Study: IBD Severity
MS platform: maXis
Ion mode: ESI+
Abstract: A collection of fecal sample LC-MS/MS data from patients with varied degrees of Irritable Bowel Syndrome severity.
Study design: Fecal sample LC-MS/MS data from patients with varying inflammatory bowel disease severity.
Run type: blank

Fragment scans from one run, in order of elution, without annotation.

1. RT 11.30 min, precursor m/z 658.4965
m/e, rel_int
658.4913, 1000
656.4786, 569
546.3641, 225
544.3586, 122
547.3775, 62
432.2272, 49
295.1118, 47
477.3208, 41
225.0719, 38
434.2443, 38
345.1419, 38
124.0878, 38
320.1094, 37
137.0528, 35
339.1373, 34
545.3413, 33
435.2463, 32
211.0910, 32
181.0435, 29
123.0389, 29
237.1043, 29
388.2521, 29

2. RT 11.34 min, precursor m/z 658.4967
m/e, rel_int
658.4905, 1000
656.4788, 315
546.3677, 303
544.3544, 153
432.2287, 99
547.3716, 97
434.2387, 62
225.0722, 47
545.3588, 35
123.0417, 25
138.0636, 22
416.2261, 21
207.0597, 21
353.1540, 19
329.1523, 18
223.0897, 17
341.1527, 16
139.0652, 16
137.0531, 16
323.1432, 16
414.2224, 16
433.2301, 15

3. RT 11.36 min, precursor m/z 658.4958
m/e, rel_int
658.4960, 1000
546.3699, 249
656.4785, 142
434.2486, 71
544.3581, 66
547.3759, 66
545.3483, 25
548.3824, 24
432.2348, 23
435.2549, 23
225.0681, 22
181.0822, 13
416.2351, 11
295.1505, 11
393.1850, 11
123.0419, 11
237.1461, 10
195.0963, 10
237.1049, 10
343.1844, 9
369.2356, 9
193.0823, 9

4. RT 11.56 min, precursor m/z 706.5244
m/e, rel_int
177.0871, 1000
265.1763, 271
706.5276, 202
337.2304, 150
193.1174, 147
195.1026, 96
594.4039, 96
449.3341, 95
225.1123, 91
178.0928, 89
223.0904, 84
392.2831, 75
594.3749, 74
421.2389, 72
497.3867, 72
123.0752, 70
379.1706, 63
425.2168, 63
211.0902, 62
209.0780, 62
136.1195, 61
295.1461, 60

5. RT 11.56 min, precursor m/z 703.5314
m/e, rel_int
177.0862, 1000
337.2331, 438
265.1722, 329
123.0433, 183
193.1148, 163
237.1025, 120
193.0767, 112
195.0942, 105
497.3773, 93
338.2328, 91
353.2598, 84
151.0778, 73
369.1485, 64
182.0961, 63
341.1514, 63
197.0770, 62
329.1443, 62
210.0716, 61
473.3663, 60
550.4024, 58
209.0726, 57
255.1163, 56

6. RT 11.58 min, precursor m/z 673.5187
m/e, rel_int
177.0861, 1000
193.1176, 453
337.2289, 355
497.3753, 158
338.2325, 153
265.1718, 143
266.1798, 104
327.1374, 96
178.0942, 87
365.1973, 75
209.1475, 71
353.2592, 59
163.1080, 56
425.3225, 56
123.0402, 49
251.1203, 48
249.1440, 45
296.1473, 44
239.0985, 43
337.1812, 43
124.0925, 41
237.1201, 40

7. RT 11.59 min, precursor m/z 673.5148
m/e, rel_int
177.0868, 1000
337.2289, 663
193.1175, 436
265.1715, 263
178.0910, 177
338.2302, 103
497.3701, 87
194.1207, 75
409.2996, 75
425.3145, 65
193.1587, 61
233.1195, 54
123.0411, 53
319.1400, 52
426.3117, 49
163.0690, 47
168.9226, 47
249.1401, 47
205.1134, 46
164.1087, 44
137.1352, 41
249.1847, 41

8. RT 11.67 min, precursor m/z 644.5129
m/e, rel_int
177.0875, 1000
193.1180, 444
337.2327, 391
497.3862, 267
338.2321, 132
249.1464, 83
178.0876, 78
165.1656, 68
498.3731, 66
265.1822, 55
383.1992, 55
96.0594, 53
201.1646, 51
354.2743, 50
530.3668, 50
197.0831, 42
352.2535, 42
179.1028, 41
268.0853, 39
209.1532, 37

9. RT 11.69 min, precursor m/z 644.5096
m/e, rel_int
177.0879, 1000
193.1169, 457
337.2319, 382
497.3721, 183
194.1240, 159
209.1508, 105
338.2368, 97
178.0852, 85
265.1755, 84
267.1172, 70
498.3725, 68
353.2651, 59
183.0645, 55
267.1538, 45
165.0893, 42
137.0559, 41
309.1608, 39
499.3763, 39
375.2384, 37
197.0739, 35
266.1751, 35
245.1202, 33

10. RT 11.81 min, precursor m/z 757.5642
m/e, rel_int
757.5690, 1000
123.0400, 195
195.0968, 140
181.0842, 118
223.0619, 117
329.1561, 111
645.4542, 104
341.1503, 93
516.3655, 91
441.2130, 78
157.0817, 75
368.1760, 74
137.0579, 70
167.0365, 69
210.0839, 69
163.0751, 67
164.0800, 67
211.0948, 65
234.0830, 65
107.0443, 64
193.0875, 62
198.0765, 62

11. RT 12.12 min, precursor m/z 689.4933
m/e, rel_int
689.4905, 1000
577.3682, 235
329.1613, 213
123.0390, 121
465.2443, 118
123.0805, 101
153.0491, 101
363.1740, 97
285.1307, 94
209.0814, 92
181.0858, 91
253.1074, 91
353.1920, 85
337.1712, 82
311.1536, 81
267.1194, 79
466.2823, 79
255.1323, 77
268.0589, 77
345.1925, 77
137.0512, 76
381.1854, 74

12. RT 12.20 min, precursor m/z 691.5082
m/e, rel_int
691.5099, 1000
689.4958, 872
577.3743, 329
579.3831, 190
467.2748, 117
195.0962, 112
309.1660, 110
179.1038, 105
211.0889, 101
329.1511, 96
580.3760, 93
271.1229, 85
183.0559, 76
239.1341, 72
255.1175, 70
357.1945, 69
319.1641, 67
365.1779, 67
251.1270, 66
581.3946, 65
347.1863, 64
166.0597, 63

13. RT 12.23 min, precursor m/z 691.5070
m/e, rel_int
691.5092, 1000
689.4957, 333
580.3798, 60
193.0805, 56
577.3618, 56
123.0421, 54
179.1049, 50
689.3562, 49
179.0634, 49
579.3892, 46
223.0915, 44
146.1217, 41
339.1383, 41
341.1586, 40
241.0692, 40
281.0934, 40
313.1564, 38
208.0782, 37
351.2128, 37
466.2535, 36
578.3826, 36
578.3506, 35

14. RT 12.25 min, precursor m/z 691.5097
m/e, rel_int
691.5089, 1000
689.4936, 477
579.3860, 165
197.0707, 75
181.0801, 74
577.3721, 73
137.0571, 68
225.1108, 57
578.3752, 55
357.1456, 52
205.0402, 51
311.1387, 50
385.2021, 50
209.0763, 49
123.0398, 46
347.1842, 41
367.1677, 40
419.2718, 39
132.9860, 38
249.1065, 38
165.0569, 37
255.1275, 37

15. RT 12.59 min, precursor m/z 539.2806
m/e, rel_int
264.2652, 1000
265.2711, 169
123.0425, 139
252.2634, 112
282.2765, 92
193.0858, 73
309.1654, 73
179.0640, 68
235.1267, 62
280.1165, 62
537.3008, 50
253.1038, 49
122.0327, 49
177.0872, 48
155.1079, 46
249.1342, 46
295.1410, 45
211.0945, 44
279.1241, 43
221.1086, 42
349.1982, 42
130.9901, 41

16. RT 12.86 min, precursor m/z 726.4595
m/e, rel_int
685.4340, 1000
686.4365, 466
687.4406, 123

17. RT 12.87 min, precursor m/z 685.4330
m/e, rel_int
685.4334, 1000

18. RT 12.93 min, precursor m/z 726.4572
m/e, rel_int
685.4344, 1000
686.4376, 464
687.4405, 109

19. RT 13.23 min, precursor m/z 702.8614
m/e, rel_int
226.9493, 1000
158.9611, 133
362.9264, 133
294.9313, 92
430.9207, 55
199.0241, 47
368.1478, 45
134.0970, 44
325.1182, 40
123.0474, 38
429.2543, 38
226.9898, 37

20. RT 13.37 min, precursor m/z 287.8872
m/e, rel_int
226.8927, 1000
172.8610, 471
198.8967, 447
215.9004, 293
208.8860, 196
180.8883, 185
197.8858, 143
136.9522, 129
156.8635, 123
190.8708, 122
219.8710, 119
128.8755, 118
224.9058, 115
214.8929, 106
203.8978, 96
188.8804, 95
227.8895, 94
201.8609, 93
179.8807, 89
236.8766, 84
202.8691, 84
200.8694, 78

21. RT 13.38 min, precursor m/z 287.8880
m/e, rel_int
226.8927, 1000
215.8988, 372
180.8889, 298
198.9009, 292
172.8626, 260
156.8657, 213
214.8951, 172
128.8722, 143
201.8653, 131
162.8790, 120
173.8600, 116
190.8765, 115
208.8868, 108
100.9301, 108
224.8967, 106
136.9546, 94
197.8986, 80
202.8714, 80
143.8560, 80
238.9191, 80
158.9695, 76
179.8780, 75
